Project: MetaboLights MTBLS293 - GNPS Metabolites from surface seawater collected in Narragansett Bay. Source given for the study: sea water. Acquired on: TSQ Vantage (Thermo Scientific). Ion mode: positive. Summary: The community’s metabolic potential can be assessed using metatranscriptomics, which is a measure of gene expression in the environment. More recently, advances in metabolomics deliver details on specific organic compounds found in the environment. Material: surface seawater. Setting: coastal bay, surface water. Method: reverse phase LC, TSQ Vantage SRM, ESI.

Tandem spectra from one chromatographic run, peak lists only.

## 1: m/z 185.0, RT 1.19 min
{"peaks": [[138.9,6],[140.9,39],[143.9,100],[163.9,39],[164.5,15],[167.0,20],[172.8,15],[173.5,4]]}

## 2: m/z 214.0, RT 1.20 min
{"peaks": [[88.0,5],[140.9,8],[158.0,20],[166.8,6],[167.8,25],[170.9,53],[172.0,5],[172.9,100],[178.9,4],[185.9,4],[186.8,43],[190.9,5],[192.9,22],[193.5,21],[196.0,9],[196.9,5],[199.9,4],[201.7,14],[202.4,7],[204.4,10],[204.9,9],[214.1,10]]}

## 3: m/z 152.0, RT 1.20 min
{"peaks": [[109.9,18],[110.9,100],[128.9,7],[130.4,9],[130.9,18]]}

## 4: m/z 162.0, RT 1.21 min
{"peaks": [[71.9,17],[101.8,5],[115.9,6],[117.9,8],[119.0,24],[119.9,62],[120.5,8],[121.0,13],[130.1,6],[134.0,10],[140.8,100],[141.5,15],[144.0,39],[149.7,37],[150.5,5],[162.0,20]]}

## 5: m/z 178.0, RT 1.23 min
{"peaks": [[63.8,29],[87.9,8],[131.9,57],[149.8,12],[157.4,6],[157.9,100],[160.0,5]]}

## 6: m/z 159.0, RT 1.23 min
{"peaks": [[90.9,100],[106.9,22],[116.8,79]]}

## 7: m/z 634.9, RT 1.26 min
{"peaks": [[362.7,10],[430.7,32],[498.7,100],[566.7,47]]}

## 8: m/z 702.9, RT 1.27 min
{"peaks": [[362.8,5],[430.8,45],[498.6,15],[566.6,100],[634.6,39]]}

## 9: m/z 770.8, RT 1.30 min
{"peaks": [[430.8,13],[498.8,28],[566.7,24],[634.6,100],[702.5,75]]}

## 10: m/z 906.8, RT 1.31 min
{"peaks": [[430.8,7],[498.7,8],[566.7,11],[634.6,39],[702.6,51],[770.5,100],[838.5,47],[906.5,7]]}

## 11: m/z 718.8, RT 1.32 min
{"peaks": [[430.7,4],[446.7,41],[514.7,16],[566.8,7],[582.6,100],[634.6,5],[650.6,35]]}

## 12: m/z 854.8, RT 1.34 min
{"peaks": [[446.7,13],[514.6,7],[566.6,5],[582.6,29],[650.7,21],[702.6,8],[718.5,100],[770.6,7],[786.4,38],[854.6,5]]}

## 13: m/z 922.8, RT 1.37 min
{"peaks": [[514.8,14],[566.8,5],[582.8,19],[650.6,48],[702.5,8],[718.5,65],[770.6,8],[773.8,4],[786.4,100],[854.5,45],[922.5,30]]}

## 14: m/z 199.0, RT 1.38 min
{"peaks": [[68.9,4],[81.0,6],[83.0,8],[97.0,7],[107.0,5],[121.1,4],[157.9,100],[199.1,12]]}

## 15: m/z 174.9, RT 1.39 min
{"peaks": [[76.9,6],[86.1,5],[88.0,12],[90.9,5],[101.2,5],[116.0,5],[118.0,9],[119.1,5],[122.0,22],[128.2,12],[129.0,10],[130.1,28],[131.1,12],[131.8,20],[132.9,25],[133.9,68],[137.9,5],[142.9,12],[144.9,7],[147.1,18],[148.1,7],[154.3,9],[155.9,38],[157.0,100],[157.9,17],[165.1,15],[166.0,14],[175.1,20]]}

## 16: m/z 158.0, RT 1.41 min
{"peaks": [[106.8,29],[116.9,100],[158.0,18]]}

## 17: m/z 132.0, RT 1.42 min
{"peaks": [[86.0,100],[86.9,8],[87.9,21],[89.0,6],[89.9,9],[90.8,24],[114.0,30],[115.0,6],[131.9,15]]}

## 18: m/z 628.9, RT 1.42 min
{"peaks": [[356.8,9],[424.8,27],[492.7,100],[560.5,48],[582.6,19],[610.7,10]]}

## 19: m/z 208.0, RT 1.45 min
{"peaks": [[166.9,100],[185.0,32],[189.9,22],[208.0,5]]}

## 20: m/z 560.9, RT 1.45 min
{"peaks": [[288.7,20],[356.4,7],[357.0,14],[424.9,100],[492.7,64],[514.9,23],[533.0,5],[542.3,4],[543.0,12],[560.6,5]]}

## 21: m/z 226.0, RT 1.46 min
{"peaks": [[100.0,7],[168.3,4],[180.0,4],[184.9,23],[205.4,9],[207.1,7],[208.0,100],[209.2,13],[226.2,27]]}

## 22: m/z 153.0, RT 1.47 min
{"peaks": [[111.9,42],[125.0,31],[126.0,4],[134.8,100],[153.0,10]]}

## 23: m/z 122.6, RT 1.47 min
{"peaks": [[78.9,13],[80.9,62],[90.5,5],[91.1,5],[95.3,12],[100.0,4],[101.3,22],[102.0,57],[103.9,100],[105.0,16]]}

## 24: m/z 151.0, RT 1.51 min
{"peaks": [[82.8,5],[88.9,14],[109.9,100],[127.8,6],[129.8,20],[130.4,90],[132.9,20],[139.2,16]]}

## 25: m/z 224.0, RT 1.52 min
{"peaks": [[86.1,4],[164.9,20],[176.9,16],[177.9,53],[182.0,6],[182.9,100],[201.0,17],[205.9,11],[206.9,7],[208.1,6],[214.5,8]]}

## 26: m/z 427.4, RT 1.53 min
{"peaks": [[128.9,31],[141.1,5],[251.4,7],[268.4,10],[269.1,100],[273.0,5],[287.0,54],[302.2,7],[315.1,17],[336.9,4],[358.8,4],[366.9,9],[373.0,4],[381.0,20],[388.6,5],[408.4,6],[408.9,18],[410.0,5]]}

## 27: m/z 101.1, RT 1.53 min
{"peaks": [[55.1,4],[55.9,5],[58.8,39],[59.9,100],[72.4,5],[73.0,7],[73.9,7],[82.9,29],[83.8,7],[91.6,6]]}

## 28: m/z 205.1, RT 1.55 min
{"peaks": [[85.0,12],[116.1,5],[135.2,10],[145.0,9],[146.0,8],[147.2,5],[147.8,4],[149.1,15],[159.1,11],[160.1,6],[161.1,8],[163.0,17],[163.7,7],[173.1,7],[187.0,100],[187.8,5],[200.2,4],[205.1,24]]}

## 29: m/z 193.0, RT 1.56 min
{"peaks": [[151.9,10],[156.1,13],[174.1,100],[175.0,13]]}

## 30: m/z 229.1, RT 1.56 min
{"peaks": [[83.0,5],[109.0,5],[112.0,7],[129.0,34],[147.0,42],[181.1,4],[186.8,9],[188.0,9],[193.1,8],[211.1,100],[220.1,5],[229.0,12]]}

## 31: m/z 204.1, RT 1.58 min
{"peaks": [[59.9,16],[84.8,100],[144.1,5],[145.0,89],[162.0,5]]}

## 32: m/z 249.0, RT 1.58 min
{"peaks": [[105.1,7],[138.0,4],[161.2,8],[174.9,6],[193.0,26],[203.1,9],[205.1,8],[207.0,100],[207.9,7],[213.3,8],[221.0,9],[225.0,7],[231.0,54],[232.1,6],[234.0,7],[240.6,6],[249.0,10]]}

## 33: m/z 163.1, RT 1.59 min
{"peaks": [[89.0,6],[91.0,21],[102.0,6],[103.9,4],[106.9,32],[116.9,41],[120.0,9],[120.9,100],[121.9,50],[135.0,26],[138.9,6],[139.9,5],[144.9,72],[146.1,7],[163.1,33]]}

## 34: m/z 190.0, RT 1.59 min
{"peaks": [[115.9,8],[130.0,7],[132.1,4],[134.2,4],[143.8,11],[145.0,19],[145.9,15],[147.0,7],[147.9,9],[149.0,36],[154.1,10],[158.1,7],[162.2,7],[167.0,4],[169.3,20],[171.2,6],[172.0,100],[173.0,48],[181.0,6],[190.1,9]]}

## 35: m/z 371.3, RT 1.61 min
{"peaks": [[110.8,20],[128.9,73],[146.9,61],[227.8,7],[240.4,17],[241.0,33],[259.0,100],[279.0,5],[283.3,6],[325.1,9],[329.8,4],[353.1,7]]}

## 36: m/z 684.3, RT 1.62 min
{"peaks": [[323.9,4],[325.2,25],[341.2,17],[353.1,18],[428.8,9],[486.6,97],[487.2,100],[493.2,4],[552.4,13],[612.8,21],[630.6,69],[637.8,58],[639.9,16],[648.3,86],[660.0,18],[665.0,28],[666.0,96],[666.7,78],[675.3,55]]}

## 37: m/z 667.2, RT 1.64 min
{"peaks": [[463.8,13],[509.2,13],[577.9,6],[599.9,8],[607.8,5],[613.8,21],[621.7,6],[630.7,37],[631.3,15],[648.9,100]]}

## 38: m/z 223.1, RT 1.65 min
{"peaks": [[176.9,100],[181.8,12],[205.0,12],[223.2,4]]}

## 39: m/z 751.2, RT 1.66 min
{"peaks": [[543.2,12],[585.3,13],[698.4,4],[705.2,100],[730.8,10],[733.7,10]]}

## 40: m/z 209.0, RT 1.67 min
{"peaks": [[162.9,100],[165.0,6],[166.9,9],[168.0,13],[191.1,15],[200.1,19],[209.0,11]]}

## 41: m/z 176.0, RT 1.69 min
{"peaks": [[84.9,4],[100.0,12],[117.0,11],[129.9,10],[144.1,24],[158.0,100],[159.2,4],[176.1,7]]}

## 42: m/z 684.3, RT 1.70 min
{"peaks": [[271.1,43],[325.1,71],[342.1,29],[486.9,24],[487.8,35],[495.2,6],[551.8,30],[561.1,60],[579.2,20],[605.0,23],[623.3,29],[625.7,18],[649.8,28],[666.6,4],[667.5,100]]}

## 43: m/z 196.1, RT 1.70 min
{"peaks": [[81.0,10],[83.8,7],[95.0,5],[95.9,6],[111.0,6],[119.0,6],[133.1,11],[134.0,4],[135.1,10],[135.9,9],[138.0,6],[149.2,11],[150.0,25],[151.9,5],[153.2,5],[153.9,19],[154.8,100],[160.9,23],[168.0,21],[169.0,7],[174.9,21],[178.1,67],[178.9,28],[184.0,11],[196.2,36]]}

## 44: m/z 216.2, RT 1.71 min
{"peaks": [[115.1,10],[128.1,4],[129.1,8],[129.9,8],[134.0,4],[143.0,9],[145.7,4],[155.0,7],[156.2,6],[157.0,20],[158.7,4],[170.0,15],[171.0,16],[172.2,5],[172.9,9],[174.9,75],[184.1,6],[185.0,24],[186.2,9],[186.9,12],[188.0,23],[193.1,19],[197.9,100],[199.0,64],[199.9,28],[207.1,6],[207.7,16],[216.1,19]]}

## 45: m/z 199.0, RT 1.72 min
{"peaks": [[66.9,5],[68.9,17],[70.9,5],[71.9,8],[79.0,6],[80.9,18],[83.0,31],[86.0,8],[92.9,15],[95.0,13],[96.9,33],[100.0,13],[107.0,20],[109.0,6],[111.0,13],[114.0,11],[121.0,22],[125.0,6],[128.0,12],[135.1,5],[139.1,5],[142.1,4],[156.1,6],[157.9,100],[163.3,4],[180.1,5],[181.0,16],[199.2,49]]}

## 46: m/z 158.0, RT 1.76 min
{"peaks": [[101.9,14],[106.9,25],[116.8,100],[158.1,38]]}

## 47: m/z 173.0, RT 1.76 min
{"peaks": [[89.0,5],[98.8,5],[116.0,4],[131.9,100],[154.9,13],[173.1,12]]}

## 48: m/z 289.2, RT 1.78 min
{"peaks": [[108.9,8],[144.9,36],[147.0,6],[157.0,4],[199.2,7],[205.1,13],[211.2,5],[215.1,7],[216.8,5],[229.3,24],[229.9,8],[231.1,15],[247.3,12],[247.9,15],[252.8,5],[262.4,4],[271.0,100],[272.1,8],[275.0,8]]}

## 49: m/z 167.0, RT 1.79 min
{"peaks": [[110.9,11],[125.9,100],[149.0,11],[167.0,15]]}

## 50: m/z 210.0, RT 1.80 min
{"peaks": [[89.0,7],[122.8,6],[131.0,5],[138.1,9],[139.2,4],[141.2,5],[146.1,7],[146.9,8],[149.9,11],[151.2,6],[153.2,12],[154.1,33],[157.1,5],[164.1,11],[165.0,23],[166.1,28],[167.0,17],[168.1,14],[168.7,100],[173.8,22],[182.0,7],[182.9,14],[186.8,15],[190.9,19],[192.1,69],[193.1,21],[194.2,23],[210.2,22]]}

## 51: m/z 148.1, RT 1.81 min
{"peaks": [[74.9,5],[86.0,10],[93.1,9],[102.0,30],[102.8,7],[103.8,51],[105.1,14],[105.9,13],[106.9,8],[116.0,4],[118.0,5],[119.9,27],[121.2,7],[129.9,100],[148.0,81]]}
